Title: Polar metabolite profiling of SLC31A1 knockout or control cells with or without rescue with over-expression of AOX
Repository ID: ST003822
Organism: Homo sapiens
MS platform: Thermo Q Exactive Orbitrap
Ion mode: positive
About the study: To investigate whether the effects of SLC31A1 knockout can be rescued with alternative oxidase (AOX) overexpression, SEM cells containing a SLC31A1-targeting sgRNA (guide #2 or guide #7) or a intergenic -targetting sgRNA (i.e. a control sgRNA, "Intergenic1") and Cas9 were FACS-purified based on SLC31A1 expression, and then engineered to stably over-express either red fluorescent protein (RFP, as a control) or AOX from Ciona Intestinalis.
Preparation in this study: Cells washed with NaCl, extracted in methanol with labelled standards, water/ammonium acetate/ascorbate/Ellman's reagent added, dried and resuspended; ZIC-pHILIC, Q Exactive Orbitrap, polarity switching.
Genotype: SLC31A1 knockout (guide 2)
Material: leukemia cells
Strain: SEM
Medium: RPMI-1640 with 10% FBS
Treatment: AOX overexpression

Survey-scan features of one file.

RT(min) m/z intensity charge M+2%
10.96 308.061 3.6e4 - -
10.98 303.047 2.8e5 - -
10.98 321.057 5.0e4 - -
10.98 172.061 3.2e4 - -
11.01 319.113 6.9e4 - -
11.01 229.046 6.2e4 - -
11.01 343.039 5.6e4 - -
11.01 374.092 4.7e4 - -
11.01 386.092 4.2e4 - -
11.01 453.086 3.6e4 - -
11.01 429.101 3.3e4 - -
11.03 475.068 2.2e5 1 -
11.03 524.124 2.0e5 1 -
11.03 375.113 1.1e5 - -
11.03 417.064 6.3e4 - -
11.03 394.095 5.5e4 - -
11.03 405.063 3.0e4 - -
11.03 253.034 2.9e4 - -
11.06 521.113 7.1e4 - -
11.06 179.064 3.5e4 - -
11.06 482.996 3.2e4 - -
11.06 387.052 3.2e4 - -
11.06 467.115 3.0e4 - -
11.06 207.124 2.8e4 - -
11.06 592.171 2.5e4 - -
11.08 327.079 3.0e5 - -
11.08 243.050 2.8e5 - -
11.08 381.042 2.3e5 - -
11.08 388.144 1.7e5 - -
11.08 252.993 1.5e5 - -
11.08 435.075 1.3e5 - -
11.08 350.155 1.1e5 - -
11.08 412.107 7.7e4 - -
11.08 498.145 7.7e4 - -
11.08 375.052 7.2e4 - -
11.08 329.048 5.4e4 - -
11.08 355.097 5.4e4 - -
11.08 491.044 4.3e4 - -
11.08 372.091 4.0e4 - -
11.08 268.967 3.4e4 - -
11.08 129.066 2.6e4 - -
11.11 181.009 1.7e5 - -
11.11 470.080 1.7e5 - -
11.11 452.103 8.9e4 - -
11.11 330.081 7.7e4 - -
11.11 503.102 7.0e4 - -
11.11 343.053 6.2e4 - -
11.11 431.102 5.7e4 - -
11.11 463.089 5.5e4 - -
11.11 287.087 4.1e4 - -
11.11 404.081 3.8e4 - -
11.11 434.105 3.5e4 - -
11.11 525.090 3.2e4 - -
11.13 265.056 7.6e4 - -
11.13 112.050 7.2e4 - -
11.13 462.145 4.5e4 - -
11.13 241.034 3.2e4 - -
11.13 89.071 2.8e4 - -
11.16 505.119 4.0e4 - -
11.19 426.007 2.4e5 - -
11.19 514.121 4.3e4 - -
11.19 382.096 3.9e4 - -
11.19 132.102 3.5e4 - -
11.19 467.020 3.3e4 - -
11.21 330.029 8.8e4 - -
11.21 112.051 8.2e4 - -
11.21 460.129 6.6e4 - -
11.21 410.092 3.7e4 - -
11.21 360.053 3.3e4 - -
11.21 323.060 3.2e4 - -
11.21 196.982 3.0e4 - -
11.21 429.063 2.6e4 - -
11.24 359.039 9.1e4 - -
11.24 288.071 8.2e4 - -
11.24 449.104 4.3e4 - -
11.24 450.065 3.4e4 - -
11.24 126.055 3.0e4 - -
11.24 379.047 2.8e4 - -
11.24 114.055 2.8e4 - -
11.26 354.083 2.9e5 1 -
11.26 353.087 7.6e4 - -
11.26 427.098 6.9e4 - -
11.26 602.156 4.9e4 - -
11.26 560.124 4.7e4 - -
11.26 584.144 4.4e4 - -
11.26 542.117 3.7e4 - -
11.26 457.058 3.5e4 - -
11.26 392.062 3.3e4 - -
11.26 496.110 3.1e4 - -
11.26 721.502 2.6e4 - -
11.26 539.125 2.3e4 - -
11.29 706.507 5.7e4 - -
11.29 175.144 4.7e4 - -
11.29 465.085 4.7e4 - -
11.29 445.110 3.7e4 - -
11.29 290.146 3.5e4 - -
11.29 531.098 3.4e4 - -
11.29 189.040 3.1e4 - -
11.31 746.095 1.8e5 1 -
11.31 645.128 8.4e4 - -
11.31 291.032 7.1e4 - -
11.31 346.087 5.9e4 - -
11.31 303.032 4.9e4 - -
11.31 460.110 3.4e4 - -
11.31 567.117 3.2e4 - -
11.31 489.127 2.9e4 - -
11.34 618.069 1.4e5 - -
11.34 493.059 4.3e4 - -
11.34 383.059 3.0e4 - -
11.34 198.149 2.9e4 - -
11.34 421.097 2.8e4 - -
11.34 356.118 2.7e4 - -
11.34 540.157 2.7e4 - -
11.34 379.027 2.5e4 - -
11.36 477.084 2.6e5 1 -
11.36 383.092 9.5e4 - -
11.36 171.029 6.3e4 - -
11.36 422.091 5.2e4 - -
11.36 444.078 5.1e4 - -
11.36 823.759 4.9e4 - -
11.36 348.074 4.2e4 - -
11.36 229.034 3.7e4 - -
11.36 467.114 3.5e4 - -
11.36 491.102 3.3e4 - -
11.36 443.080 2.9e4 - -
11.36 395.080 2.8e4 - -
11.39 328.087 1.5e5 - -
11.39 247.045 1.4e5 - -
11.39 617.944 1.3e5 - -
11.39 706.221 9.8e4 - -
11.39 211.019 9.0e4 - -
11.39 420.085 8.7e4 - -
11.39 484.276 7.3e4 - -
11.39 225.072 7.1e4 - -
11.39 344.108 5.7e4 - -
11.39 434.091 5.2e4 - -
11.39 988.110 4.3e4 - -
11.39 286.056 4.2e4 - -
11.39 500.161 3.9e4 - -
11.39 172.116 3.7e4 - -
11.39 451.049 3.6e4 - -
11.39 310.112 3.6e4 - -
11.39 382.133 2.9e4 - -
11.39 526.141 2.8e4 - -
11.39 352.123 2.7e4 - -
11.42 443.051 2.3e5 1 -
11.42 507.097 1.8e5 1 -
11.42 706.364 8.6e4 - -
11.42 486.126 7.7e4 - -
11.42 254.062 6.2e4 - -
11.42 323.045 6.2e4 - -
11.42 315.067 5.5e4 - -
11.42 200.041 5.2e4 - -
11.42 193.009 4.4e4 - -
11.42 462.054 3.8e4 - -
11.42 823.591 3.8e4 - -
11.42 139.988 3.1e4 - -
11.42 485.128 2.9e4 - -
11.42 386.079 2.9e4 - -
11.42 386.128 2.9e4 - -
11.44 123.040 3.4e5 1 17
11.44 195.025 2.8e5 - -
11.44 247.056 2.3e5 - -
11.44 236.052 1.9e5 - -
11.44 465.032 1.1e5 - -
11.44 174.998 1.1e5 - -
11.44 706.078 9.8e4 - -
11.44 445.096 9.0e4 - -
11.44 165.051 8.7e4 - -
11.44 238.038 6.8e4 - -
11.44 460.078 5.7e4 - -
11.44 82.014 4.7e4 - -
11.44 274.041 4.5e4 - -
11.44 485.090 4.2e4 - -
11.44 197.023 3.8e4 - -
11.44 228.975 3.5e4 - -
11.44 252.029 3.3e4 - -
11.44 153.066 2.7e4 - -
11.47 255.009 8.4e4 - -
11.47 213.036 7.0e4 - -
11.47 446.093 6.7e4 - -
11.47 156.991 6.6e4 - -
11.47 270.002 5.1e4 - -
11.47 320.108 4.9e4 - -
11.47 617.693 4.9e4 - -
11.47 289.066 4.4e4 - -
11.49 617.818 1.0e5 2 -
11.49 705.934 7.3e4 - -
11.49 510.145 3.3e4 - -
11.49 128.071 3.0e4 - -
11.52 180.087 1.4e5 - -
11.52 427.086 1.1e5 - -
11.52 388.047 8.8e4 - -
11.52 409.076 5.4e4 - -
11.52 141.066 3.7e4 - -
11.52 172.060 2.8e4 - -
11.52 116.107 2.6e4 - -
11.54 203.150 2.4e5 - -
11.54 410.072 2.0e5 1 -
11.54 433.038 6.3e4 - -
